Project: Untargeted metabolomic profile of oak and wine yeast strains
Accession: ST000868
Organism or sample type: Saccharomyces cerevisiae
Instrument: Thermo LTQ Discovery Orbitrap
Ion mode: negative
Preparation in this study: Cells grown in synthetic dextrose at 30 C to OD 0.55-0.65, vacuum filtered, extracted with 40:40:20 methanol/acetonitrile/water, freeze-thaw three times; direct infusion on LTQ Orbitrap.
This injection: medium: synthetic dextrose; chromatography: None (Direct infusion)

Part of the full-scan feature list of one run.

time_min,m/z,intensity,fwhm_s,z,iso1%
0.14,326.526,4.1e4,4,-,-
0.15,96.960,1.1e7,5,-,-
0.15,655.282,3.3e5,5,-,-
0.15,145.062,2.9e5,13,-,-
0.15,655.484,2.9e5,3,-,-
0.15,102.056,1.5e5,6,-,-
0.15,325.184,1.3e5,6,-,-
0.15,97.960,8.9e4,8,-,-
0.15,72.817,5.1e4,3,-,-
0.15,237.116,4.5e4,6,-,-
0.16,194.928,2.2e6,8,-,-
0.16,655.536,3.2e5,3,-,-
0.16,655.448,2.8e5,4,2,72
0.16,131.083,1.2e5,13,-,-
0.16,163.872,1.0e5,17,-,-
0.16,163.898,8.8e4,5,-,-
0.16,234.883,6.4e4,9,-,-
0.16,370.804,6.4e4,9,-,-
0.16,195.640,5.8e4,12,-,-
0.16,131.035,5.3e4,12,-,-
0.17,96.960,1.1e7,1,-,-
0.17,232.883,1.7e6,9,-,-
0.17,101.025,4.1e5,13,-,-
0.17,655.688,2.9e5,4,-,-
0.17,119.035,1.8e5,9,-,-
0.17,163.948,9.9e4,7,-,-
0.17,87.009,8.9e4,8,-,-
0.17,504.729,7.6e4,6,-,-
0.17,163.960,7.1e4,5,-,-
0.17,72.876,5.5e4,2,-,-
0.17,130.088,5.5e4,7,-,-
0.17,116.072,5.3e4,9,-,-
0.17,215.033,3.6e4,8,-,-
0.18,655.825,4.0e5,1,-,-
0.18,113.025,3.1e5,13,-,-
0.18,368.807,2.9e5,8,-,-
0.18,72.859,7.3e4,3,-,-
0.18,163.941,7.2e4,9,-,-
0.18,163.968,5.1e4,3,-,-
0.18,88.041,5.0e4,5,-,-
0.18,72.884,4.4e4,3,-,-
0.18,72.882,3.5e4,10,-,-
0.18,72.894,2.3e4,6,-,-
0.18,656.005,3.7e5,3,-,-
0.18,326.568,1.6e5,5,-,-
0.18,234.878,9.8e4,8,-,-
0.18,163.986,7.3e4,3,-,-
0.18,163.963,7.1e4,5,-,-
0.18,656.217,6.8e4,4,-,-
0.18,163.978,6.7e4,6,-,-
0.18,163.910,6.3e4,3,-,-
0.18,164.000,6.1e4,4,-,-
0.18,81.953,6.1e4,8,-,-
0.18,118.051,5.9e4,4,-,-
0.18,72.889,5.5e4,4,-,-
0.18,164.022,5.3e4,3,-,-
0.18,72.899,4.4e4,3,-,-
0.18,699.715,4.4e4,6,-,-
0.18,72.895,3.9e4,2,-,-
0.18,125.025,2.7e4,6,-,-
0.18,164.072,2.6e4,4,-,-
0.19,655.792,2.5e5,4,-,-
0.19,71.014,2.1e5,13,-,-
0.19,72.860,6.8e4,3,-,-
0.19,164.004,5.2e4,3,-,-
0.19,485.915,4.9e4,6,-,-
0.19,72.873,4.6e4,8,-,-
0.19,163.992,4.2e4,3,-,-
0.19,404.044,3.2e4,4,-,-
0.20,96.970,5.6e5,12,-,-
0.20,495.042,1.5e5,7,-,-
0.20,143.035,1.3e5,12,-,-
0.20,224.948,9.6e4,8,-,-
0.20,656.352,7.5e4,2,-,-
0.20,72.902,2.7e4,3,-,-
0.21,655.426,4.9e5,4,-,-
0.21,163.862,1.1e5,12,-,-
0.21,163.882,7.9e4,13,-,-
0.21,95.014,7.8e4,6,-,-
0.21,72.830,6.1e4,8,-,-
0.21,656.199,5.0e4,6,-,-
0.22,194.937,5.4e5,5,-,-
0.22,232.893,2.3e5,8,-,-
0.22,78.959,2.2e5,9,-,-
0.22,128.036,2.0e5,12,-,-
0.22,314.979,1.6e5,9,-,-
0.22,134.916,1.2e5,11,-,-
0.22,450.902,1.2e5,7,-,-
0.22,270.839,8.0e4,9,-,-
0.22,254.958,6.6e4,12,-,-
0.22,272.056,6.2e4,4,-,-
0.22,785.707,5.9e4,20,-,-
0.22,406.763,4.3e4,5,-,-
0.22,216.919,3.9e4,4,-,-
0.22,655.725,6.2e5,5,-,-
0.22,655.848,2.6e5,6,-,-
0.22,655.917,2.1e5,4,-,-
0.22,163.943,8.6e4,2,-,-
0.22,72.853,6.8e4,7,-,-
0.22,72.854,6.7e4,14,-,-
0.22,72.872,3.5e4,6,-,-
0.22,72.892,2.9e4,4,-,-
0.23,655.779,2.7e5,3,-,-
0.23,163.869,9.3e4,5,-,-
0.23,655.988,7.9e4,3,-,-
0.23,72.827,6.1e4,15,-,-
0.23,163.952,5.5e4,4,-,-
0.24,277.023,4.6e5,5,-,-
0.24,655.548,3.4e5,5,-,-
0.24,146.046,2.8e5,12,-,-
0.24,168.991,8.4e4,5,-,-
0.24,132.030,7.7e4,6,-,-
0.24,485.926,4.5e4,4,-,-
0.24,83.014,3.1e4,5,-,-
0.24,81.640,3.0e4,5,-,-
0.25,277.033,3.0e5,6,-,-
0.25,655.750,2.2e5,7,-,-
0.25,163.842,8.0e4,8,-,-
0.25,206.937,7.3e4,9,-,-
0.25,232.902,6.2e4,4,-,-
0.25,184.002,5.0e4,6,-,-
0.26,655.284,3.5e5,8,3,118
0.26,72.819,9.3e4,2,-,-
0.26,163.809,7.3e4,3,-,-
0.26,354.151,3.3e4,3,-,-
0.26,326.109,2.6e4,2,-,-
0.26,174.089,1.2e5,6,-,-
0.26,163.887,1.0e5,10,-,-
0.26,72.805,7.5e4,6,-,-
0.26,72.807,6.8e4,7,-,-
0.26,352.936,4.5e4,7,-,-
0.26,314.988,3.3e4,4,-,-
0.27,359.119,2.0e5,8,-,-
0.27,326.601,9.3e4,4,-,-
0.27,325.125,7.7e4,4,-,-
0.27,156.991,4.9e4,10,-,-
0.27,270.849,3.8e4,5,-,-
0.27,308.795,2.9e4,3,-,-
0.28,655.669,2.3e5,6,-,-
0.28,655.894,1.4e5,5,-,-
0.28,163.936,7.0e4,5,-,-
0.28,72.869,5.1e4,6,-,-
0.28,72.764,2.5e4,3,-,-
0.29,655.512,3.7e5,7,-,-
0.29,326.578,2.0e5,10,-,-
0.29,163.837,6.4e4,9,-,-
0.30,655.345,3.6e5,3,-,-
0.30,655.490,3.0e5,6,-,-
0.30,163.806,9.4e4,8,-,-
0.30,163.788,7.8e4,7,-,-
0.30,72.796,7.3e4,4,-,-
0.30,163.855,6.1e4,3,-,-
0.30,72.809,5.7e4,6,-,-
0.30,163.755,4.9e4,3,-,-
0.30,655.546,3.1e5,3,-,-
0.30,655.807,2.4e5,3,-,-
0.31,655.195,5.0e5,4,-,-
0.31,655.031,3.0e5,3,-,-
0.31,655.056,2.4e5,4,-,-
0.31,654.922,1.2e5,5,-,-
0.31,163.813,1.1e5,2,-,-
0.31,654.822,1.1e5,2,-,-
0.31,163.776,9.2e4,2,-,-
0.31,163.792,8.1e4,4,-,-
0.31,72.793,6.1e4,6,-,-
0.31,195.636,5.5e4,6,-,-
0.31,163.822,5.4e4,7,-,-
0.31,72.790,4.8e4,4,-,-
0.31,72.786,4.4e4,4,-,-
0.31,654.631,3.5e4,3,-,-
0.31,72.777,2.5e4,6,-,-
0.32,163.783,1.0e5,3,-,-
0.32,72.799,9.0e4,5,-,-
0.32,163.799,7.5e4,6,-,-
0.32,72.803,7.0e4,7,-,-
0.32,679.580,6.8e4,6,-,-
0.32,163.760,5.9e4,3,-,-
0.32,72.781,4.1e4,4,-,-
0.32,163.745,3.8e4,4,-,-
0.32,72.787,3.2e4,2,-,-
0.33,655.376,3.4e5,8,-,-
0.33,655.266,2.4e5,2,-,-
0.33,655.126,9.1e4,5,-,-
0.33,163.833,8.0e4,12,-,-
0.33,366.109,3.8e4,7,-,-
0.33,190.883,3.2e4,5,-,-
0.34,351.221,5.6e4,13,-,-
0.34,162.049,3.4e4,7,-,-
0.34,326.558,1.9e5,2,-,-
0.34,367.105,1.4e5,8,-,-
0.34,163.921,1.2e5,7,-,-
0.34,163.959,7.1e4,4,-,-
0.34,72.864,7.0e4,7,-,-
0.35,656.085,1.3e5,2,-,-
0.35,163.900,1.0e5,4,-,-
0.35,163.951,7.0e4,4,-,-
0.36,163.891,9.5e4,15,-,-
0.36,72.837,6.2e4,12,-,-
0.36,72.841,5.8e4,12,-,-
0.36,163.918,5.7e4,6,-,-
